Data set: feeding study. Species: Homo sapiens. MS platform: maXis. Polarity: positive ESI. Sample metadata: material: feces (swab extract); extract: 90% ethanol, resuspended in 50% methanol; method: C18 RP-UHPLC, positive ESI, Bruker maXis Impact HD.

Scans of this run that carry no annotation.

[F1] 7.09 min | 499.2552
104.108 254
123.044 187
123.082 120
137.059 138
138.064 117
181.087 250
184.075 999
195.104 141
197.082 163
209.082 174
223.097 117
235.134 149
237.111 199
295.156 131

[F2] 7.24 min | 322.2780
79.056 435
81.072 560
91.055 360
93.072 999
95.087 714
107.087 457
109.102 314
119.087 195
121.102 640
131.087 422
133.102 220
135.119 255
145.103 198
147.118 201

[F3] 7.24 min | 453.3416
111.082 369
121.104 329
135.119 349
145.104 325
149.135 438
159.120 403
175.150 356
187.150 292
189.167 999
201.166 293
303.236 353
407.339 281
435.330 429
453.342 682

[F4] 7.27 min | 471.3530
121.103 32
135.119 57
149.098 41
175.151 52
177.166 32
189.166 89
217.162 57
235.172 123
263.168 34
271.210 37
317.216 123
407.337 39
425.347 40
471.353 999

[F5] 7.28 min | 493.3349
109.103 29
121.103 34
123.044 28
123.082 37
163.113 28
165.093 42
181.085 36
184.075 30
223.094 27
471.357 37
490.324 41
491.259 27
491.343 57
493.334 999

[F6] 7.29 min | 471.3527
121.103 46
135.119 83
149.098 58
175.150 79
177.166 42
189.166 131
217.161 73
235.172 147
263.167 45
271.210 54
317.216 178
407.336 55
425.347 55
471.353 999

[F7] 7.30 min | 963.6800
471.353 244
472.355 85
473.358 13
493.335 999
494.339 337
495.343 60
511.346 944
512.349 337
513.352 58
534.362 11
963.681 68

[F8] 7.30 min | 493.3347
113.062 31
123.043 54
123.081 63
165.093 35
179.072 33
181.088 44
197.081 27
209.079 28
237.114 26
471.347 25
490.324 44
490.820 51
491.327 53
493.334 999

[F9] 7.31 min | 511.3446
123.044 70
123.083 66
133.087 60
184.075 76
237.114 61
267.121 67
317.212 95
339.291 81
471.355 999
472.356 299
481.324 65
490.320 58
493.337 64
509.305 223

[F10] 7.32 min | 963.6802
471.352 175
472.356 65
493.237 13
493.335 999
494.338 328
495.341 53
511.346 914
512.349 280
513.355 57
963.674 58

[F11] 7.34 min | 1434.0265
101.060 28
471.351 219
472.356 110
473.351 28
493.335 901
494.337 228
495.335 28
511.346 999
512.349 297
513.349 93
963.675 395
964.688 251
965.677 89
1431.903 32

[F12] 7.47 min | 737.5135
123.043 36
133.089 22
137.059 20
195.101 16
197.080 34
209.081 24
237.114 17
265.106 18
267.125 45
329.167 17
395.206 17
471.353 41
735.434 21
737.512 999

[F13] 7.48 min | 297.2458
81.072 195
93.072 120
95.087 237
107.087 151
109.103 219
121.103 142
123.082 139
133.102 100
135.119 104
169.161 280
183.141 999
237.113 153
251.241 145
295.119 92

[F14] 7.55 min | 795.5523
89.061 19
123.042 27
123.083 18
133.088 27
177.118 17
181.085 21
209.081 24
211.097 19
323.259 46
341.161 21
403.200 21
457.371 24
793.536 37
795.553 999

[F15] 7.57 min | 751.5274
115.076 10
123.043 10
123.081 9
133.088 11
181.086 14
197.084 9
209.082 13
265.108 11
295.153 9
415.202 9
457.374 32
749.450 16
749.518 15
751.527 999

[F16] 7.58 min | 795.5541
123.042 19
137.058 13
177.117 8
181.085 13
195.103 13
197.083 8
209.080 8
211.098 7
237.113 7
323.260 129
324.264 54
499.342 8
793.534 11
795.554 999

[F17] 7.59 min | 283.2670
69.072 424
81.072 559
83.087 676
93.072 837
95.087 873
97.067 596
97.103 535
107.087 999
109.103 469
111.082 373
121.103 951
135.119 830
149.135 745
163.151 370

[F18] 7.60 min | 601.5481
135.119 194
139.114 217
149.135 216
153.130 185
163.150 183
167.146 186
177.166 143
181.161 157
247.246 709
265.257 999
266.260 192
283.267 741
284.271 158
381.100 126

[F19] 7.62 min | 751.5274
123.044 6
133.088 6
751.527 999

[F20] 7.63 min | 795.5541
324.294 13
471.356 6
795.555 999

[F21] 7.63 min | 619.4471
295.120 6
477.992 9
540.015 28
558.027 8
617.429 5
619.448 999

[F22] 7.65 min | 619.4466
477.994 6
540.014 17
558.021 5
619.447 999

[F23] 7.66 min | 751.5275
133.088 5
751.528 999

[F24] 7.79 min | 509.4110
71.086 150
85.103 217
89.061 884
107.087 139
123.082 181
133.087 999
177.116 543
209.080 174
223.095 196
235.137 133
237.112 133
267.122 152
325.204 148
507.333 313

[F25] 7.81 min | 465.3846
85.102 60
89.061 186
97.065 42
123.042 37
123.082 52
125.061 34
133.088 172
137.097 55
164.086 35
165.093 999
166.095 101
177.116 61
205.124 39
463.307 44

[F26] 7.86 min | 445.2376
159.021 11
165.092 52
179.070 67
259.038 58
287.105 17
315.100 73
316.104 12
333.112 36
343.169 20
371.164 18
389.174 84
390.178 17
443.340 999
445.237 193

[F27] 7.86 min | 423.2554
106.990 11
134.986 194
152.997 323
154.000 14
162.981 376
163.984 17
180.992 999
181.995 45
182.997 13
199.003 93
237.056 46
311.127 15

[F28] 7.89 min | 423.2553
89.061 40
106.991 17
123.081 29
133.088 26
134.986 202
152.997 291
162.982 347
165.094 29
180.992 999
181.994 49
182.999 18
199.002 72
237.055 29
237.114 20

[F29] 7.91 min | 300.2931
74.098 73
81.071 78
95.086 205
97.101 47
109.103 80
119.087 44
123.081 66
123.118 43
137.097 86
139.007 76
139.077 45
282.282 578
283.271 247
298.351 999

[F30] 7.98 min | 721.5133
113.061 23
123.044 39
181.085 30
195.101 21
197.079 31
209.081 33
211.095 17
223.097 20
237.112 23
255.122 31
329.163 32
381.193 19
719.497 17
721.515 999

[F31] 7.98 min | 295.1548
95.088 265
109.103 323
123.044 498
123.082 727
123.118 241
149.138 274
179.070 685
195.099 246
221.115 308
235.096 311
235.132 515
237.112 999
293.141 235
295.154 669

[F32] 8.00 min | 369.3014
109.102 41
121.103 32
123.043 63
123.082 113
123.118 33
139.077 31
183.065 27
209.080 84
223.094 35
237.111 31
251.089 29
324.330 39
367.181 33
369.302 999

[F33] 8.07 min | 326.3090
81.071 291
83.086 369
93.072 330
95.087 641
97.065 173
97.102 294
107.088 190
109.103 241
121.102 512
123.043 197
135.118 255
186.223 306
308.298 999
309.285 529

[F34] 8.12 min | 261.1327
104.064 63
105.070 76
109.066 123
109.103 52
121.103 55
137.030 50
157.015 65
159.082 50
259.120 245
261.134 999

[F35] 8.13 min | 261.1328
81.073 90
95.048 57
107.086 96
119.088 78
121.104 55
123.081 157
139.007 78
145.022 59
145.102 55
163.075 57
205.086 86
259.118 314
261.132 999

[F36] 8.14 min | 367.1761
109.102 442
123.043 544
123.081 727
125.021 330
163.075 341
179.071 440
179.104 393
193.084 393
197.083 397
209.082 999
223.094 395
237.111 641
309.167 567
324.328 427

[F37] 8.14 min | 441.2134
109.103 305
121.065 192
123.043 472
123.081 252
137.060 243
165.092 999
177.091 290
179.105 166
183.063 187
197.081 345
209.079 256
223.096 351
235.131 273
237.110 382

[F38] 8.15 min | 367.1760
109.103 283
121.063 361
123.043 800
123.080 364
125.097 250
209.080 999
223.095 395
237.111 626
307.116 331
307.157 339
309.177 299
324.329 321
365.192 351
367.179 410

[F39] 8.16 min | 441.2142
95.086 497
97.067 691
123.044 970
123.082 636
123.118 425
165.092 799
181.086 444
195.100 521
209.081 721
223.096 418
237.110 999
251.089 456
251.128 483
439.235 555

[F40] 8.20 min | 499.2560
123.042 999
123.081 413
137.060 351
177.089 291
181.086 642
195.101 460
197.081 574
209.080 338
223.095 302
235.133 363
237.114 379
251.125 422
255.125 333
267.126 324

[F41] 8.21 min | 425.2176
109.102 519
123.044 930
123.081 461
137.058 428
163.078 407
177.091 463
181.087 481
193.084 618
195.100 416
237.114 999
267.121 532
293.139 460
423.205 596
425.219 485

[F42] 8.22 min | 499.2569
97.066 602
123.042 878
123.082 516
137.060 576
181.084 774
195.104 999
197.080 517
223.095 574
237.114 600
253.143 473
255.124 642
267.122 550
497.285 499
497.366 474

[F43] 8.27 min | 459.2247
95.085 70
97.066 114
123.042 265
123.082 91
137.060 152
139.076 150
165.091 141
181.086 108
183.065 102
197.080 112
205.123 81
269.138 78
457.246 71
457.352 999

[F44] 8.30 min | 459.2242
97.066 107
123.043 207
123.082 136
137.058 248
139.074 111
165.091 142
177.089 89
179.073 89
181.085 169
197.079 180
209.081 110
237.114 103
255.122 239
457.356 999

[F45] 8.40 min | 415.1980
95.087 207
97.066 202
109.064 122
123.043 219
123.082 193
123.120 202
133.101 124
137.061 157
137.097 146
197.080 186
209.078 468
223.095 191
255.121 199
413.325 999

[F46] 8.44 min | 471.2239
123.044 388
123.082 454
137.059 262
137.098 247
181.085 383
197.078 347
209.081 999
237.116 372
251.050 609
267.123 427
307.112 537
363.175 489
469.255 249
469.318 271

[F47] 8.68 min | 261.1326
97.064 120
98.069 51
111.045 73
115.075 69
123.081 143
159.082 55
163.113 66
259.116 271
261.133 999

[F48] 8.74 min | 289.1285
97.065 57
107.089 92
111.083 64
115.076 41
121.104 42
123.081 145
123.117 75
127.076 51
135.081 42
159.121 52
243.123 40
287.116 87
287.152 45
289.127 999

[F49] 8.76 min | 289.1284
79.053 98
105.069 69
107.084 58
109.067 109
121.103 72
123.081 197
135.084 108
139.112 68
151.113 65
159.118 59
167.109 66
169.090 85
287.114 117
289.129 999

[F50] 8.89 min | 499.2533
123.042 999
123.084 317
137.058 415
179.105 243
181.086 410
193.086 309
195.102 307
197.080 259
209.078 368
223.095 247
237.111 458
255.122 454
497.231 341
497.277 297

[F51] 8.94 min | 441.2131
121.102 337
123.043 999
123.082 341
137.059 365
179.068 246
181.084 456
183.065 313
193.084 288
195.100 462
197.079 404
209.079 420
237.112 420
255.122 362
295.156 377

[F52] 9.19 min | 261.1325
95.086 56
101.063 31
119.086 32
121.101 45
123.081 95
169.086 33
183.103 50
259.117 313
261.133 999

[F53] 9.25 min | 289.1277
95.049 39
97.065 86
109.102 37
119.087 38
121.102 43
123.081 105
127.076 52
133.101 46
135.078 41
137.097 76
163.075 37
163.116 33
169.088 40
289.127 999

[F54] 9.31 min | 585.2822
123.042 104
137.059 80
181.085 91
195.101 78
197.080 85
209.080 136
223.095 72
295.152 117
299.142 999
300.144 238
301.154 87
311.147 87
329.159 145
341.160 89

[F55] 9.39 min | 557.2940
123.043 999
123.082 397
137.058 513
177.091 355
181.085 564
195.102 487
197.080 374
209.080 463
237.109 494
251.126 339
295.153 514
311.149 410
329.159 341
557.299 332

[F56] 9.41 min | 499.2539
121.063 303
123.043 999
123.083 354
137.059 455
181.085 972
183.065 304
195.102 378
197.080 546
209.080 438
223.097 410
237.113 458
255.121 415
293.136 347
295.155 444

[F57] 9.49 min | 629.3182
123.042 648
123.081 418
137.058 522
181.084 741
183.065 418
197.080 584
209.082 625
223.097 397
237.111 579
255.122 463
323.147 533
325.164 397
329.159 999
629.320 351

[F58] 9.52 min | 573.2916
123.043 999
123.081 366
137.059 559
181.085 723
183.065 312
193.084 300
197.079 808
209.081 319
237.110 480
255.123 479
295.154 314
311.148 430
313.164 329
329.159 719

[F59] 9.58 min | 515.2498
123.042 999
123.081 497
137.058 430
137.096 384
179.069 413
181.085 750
195.101 434
197.079 402
209.079 617
237.112 626
251.125 395
255.121 521
267.121 463
295.154 372

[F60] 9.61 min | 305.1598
97.064 28
107.087 32
113.062 27
115.077 26
123.082 114
123.120 38
149.099 29
191.067 35
191.114 48
247.093 50
249.112 35
289.149 55
303.144 119
305.159 999

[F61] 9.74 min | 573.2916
123.043 756
137.058 463
179.070 402
181.084 930
195.100 487
197.081 660
209.079 489
223.096 364
237.111 524
255.122 473
311.149 339
329.158 999
571.470 773
573.293 353

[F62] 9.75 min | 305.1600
109.066 43
115.074 58
119.086 39
121.101 67
123.080 51
145.103 57
149.097 35
153.055 35
193.084 52
203.108 37
247.097 35
249.111 45
303.147 134
305.158 999

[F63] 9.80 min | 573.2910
123.043 999
123.081 452
137.058 382
181.085 799
193.086 424
195.101 592
197.080 563
209.079 522
211.094 401
237.111 439
255.121 634
329.160 915
571.473 710
573.297 386

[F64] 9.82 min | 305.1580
93.070 21
97.067 22
115.079 27
121.101 57
123.083 67
133.101 26
191.068 33
195.100 23
247.096 35
249.109 82
251.129 33
261.146 34
303.140 90
305.159 999

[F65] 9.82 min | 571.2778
123.042 999
123.081 447
137.058 537
181.085 729
183.065 390
193.085 393
195.101 581
197.080 781
209.079 661
237.110 500
251.125 429
255.121 489
267.122 426
329.158 624

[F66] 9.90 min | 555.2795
123.043 999
123.082 463
137.058 539
181.085 844
195.101 497
197.080 501
209.080 523
237.112 708
267.122 455
295.117 482
295.152 498
309.168 466
311.148 482
552.637 564

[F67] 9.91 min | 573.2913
123.042 620
123.080 455
137.059 694
179.107 361
181.084 999
183.063 392
193.085 373
195.100 367
197.080 506
237.111 474
255.122 583
313.165 381
329.159 858
571.475 632

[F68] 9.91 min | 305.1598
97.066 38
107.086 28
109.066 44
111.047 25
123.080 98
133.101 42
139.076 32
169.091 37
177.128 43
191.103 25
219.141 25
249.113 27
303.143 159
305.159 999

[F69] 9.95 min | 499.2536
123.043 999
123.081 579
137.057 491
177.089 486
181.085 804
195.099 341
209.080 665
223.094 374
237.111 746
251.126 354
253.104 371
255.120 534
295.156 536
497.274 465

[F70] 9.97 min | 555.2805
123.042 910
137.059 546
179.106 477
181.085 999
195.101 668
197.080 630
209.079 573
223.095 434
237.112 885
251.126 579
267.122 515
295.154 603
311.151 529
552.639 912

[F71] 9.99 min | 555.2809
123.043 999
123.082 449
137.059 461
181.085 790
193.084 364
195.101 513
197.080 434
211.095 418
235.132 480
237.112 591
251.127 403
295.154 573
552.639 731
553.294 395

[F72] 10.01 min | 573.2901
123.043 999
137.058 461
181.085 780
195.101 446
197.081 552
209.080 340
223.096 333
237.112 423
255.123 540
295.157 326
311.147 386
313.164 368
329.159 898
571.469 996

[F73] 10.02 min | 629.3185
123.042 721
137.059 837
181.084 624
183.064 332
195.100 522
197.080 435
209.081 608
237.113 450
255.121 440
295.154 354
311.150 344
323.149 492
325.166 327
329.159 999

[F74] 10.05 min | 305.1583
93.072 50
95.087 34
99.045 52
109.065 77
109.100 47
119.089 35
123.082 96
125.061 30
137.063 54
137.096 83
169.088 35
249.113 44
303.144 124
305.159 999

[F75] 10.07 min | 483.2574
113.060 367
123.043 999
123.081 490
137.058 452
177.088 382
179.069 503
181.086 689
193.084 418
209.080 497
223.096 451
237.111 574
277.143 445
295.154 425
481.248 359

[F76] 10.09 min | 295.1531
121.102 95
123.043 180
123.080 360
133.103 106
137.096 152
179.069 723
181.084 108
195.099 110
223.093 125
235.095 144
235.129 124
237.111 999
293.136 161
295.153 186

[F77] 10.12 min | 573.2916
123.042 534
123.081 584
137.058 686
181.084 749
193.084 408
195.101 519
197.079 609
209.079 497
237.110 503
255.121 704
267.122 532
295.152 397
329.158 966
571.470 999

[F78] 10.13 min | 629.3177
123.042 683
123.080 330
137.059 496
181.085 550
195.101 520
197.079 563
209.080 570
237.111 407
255.122 529
313.162 356
325.165 370
329.159 999
341.160 339
629.321 339

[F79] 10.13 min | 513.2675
123.042 999
123.080 475
137.059 568
177.091 270
181.085 549
195.100 495
197.081 436
209.078 727
211.096 267
237.112 693
251.127 360
255.122 322
256.266 294
267.119 496

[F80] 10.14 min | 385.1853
97.065 179
121.064 196
123.042 662
123.081 344
137.099 179
139.076 230
163.075 171
181.085 350
183.064 452
195.101 247
197.079 251
223.096 244
237.112 324
255.121 999

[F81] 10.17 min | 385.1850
97.065 214
121.062 359
121.102 205
123.042 681
123.081 423
123.119 210
179.105 205
181.085 348
183.064 640
195.099 245
197.078 348
223.096 209
237.111 220
255.122 999

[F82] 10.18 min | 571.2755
123.043 999
137.057 476
181.085 524
183.065 335
193.086 361
209.081 541
237.111 544
251.128 392
255.122 664
267.122 376
311.149 405
313.162 394
329.158 713
569.299 336

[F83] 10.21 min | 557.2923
123.042 999
123.081 409
137.059 489
179.106 401
181.085 918
195.101 707
197.080 719
237.112 629
239.091 384
251.128 448
255.122 591
267.120 435
295.153 388
311.148 529

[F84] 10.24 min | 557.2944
123.043 773
123.081 520
181.084 999
195.102 606
197.080 657
209.080 542
237.111 761
255.121 426
267.121 447
295.118 439
295.153 553
313.163 453
555.283 401
557.292 405

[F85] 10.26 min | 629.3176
123.043 723
123.081 310
137.057 398
181.085 481
193.084 339
195.099 506
197.081 675
209.079 347
237.112 401
255.122 474
323.149 329
325.164 378
329.159 999
341.158 465

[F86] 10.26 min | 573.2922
97.066 388
123.042 999
123.080 383
137.059 617
181.084 891
193.083 398
195.101 738
197.079 639
237.111 640
255.123 535
267.122 404
311.148 413
329.159 966
571.471 567

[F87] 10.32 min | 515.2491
123.043 999
123.081 696
137.060 502
181.083 771
193.083 356
195.101 451
197.079 400
209.080 552
223.097 341
237.111 416
251.125 342
255.120 476
267.124 487
513.268 380

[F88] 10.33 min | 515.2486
123.043 999
123.081 669
181.084 821
183.065 340
193.084 362
195.102 347
197.079 605
209.079 411
237.110 529
251.126 378
255.123 589
267.121 382
269.137 298
513.266 300

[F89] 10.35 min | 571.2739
123.042 999
123.081 540
137.058 495
179.070 383
179.107 353
181.084 746
195.099 470
197.079 712
209.080 482
237.110 451
255.122 490
267.121 368
295.154 479
329.160 773

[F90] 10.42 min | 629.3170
123.043 799
123.082 385
137.059 539
181.084 680
197.080 453
209.080 652
237.112 418
255.121 585
313.166 336
323.149 437
325.164 403
329.159 956
341.158 340
627.532 999

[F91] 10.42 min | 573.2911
123.042 999
123.081 570
137.058 582
181.084 837
183.062 378
195.102 698
197.078 646
237.110 618
255.121 636
295.154 374
311.148 403
313.162 419
329.157 985
571.475 407
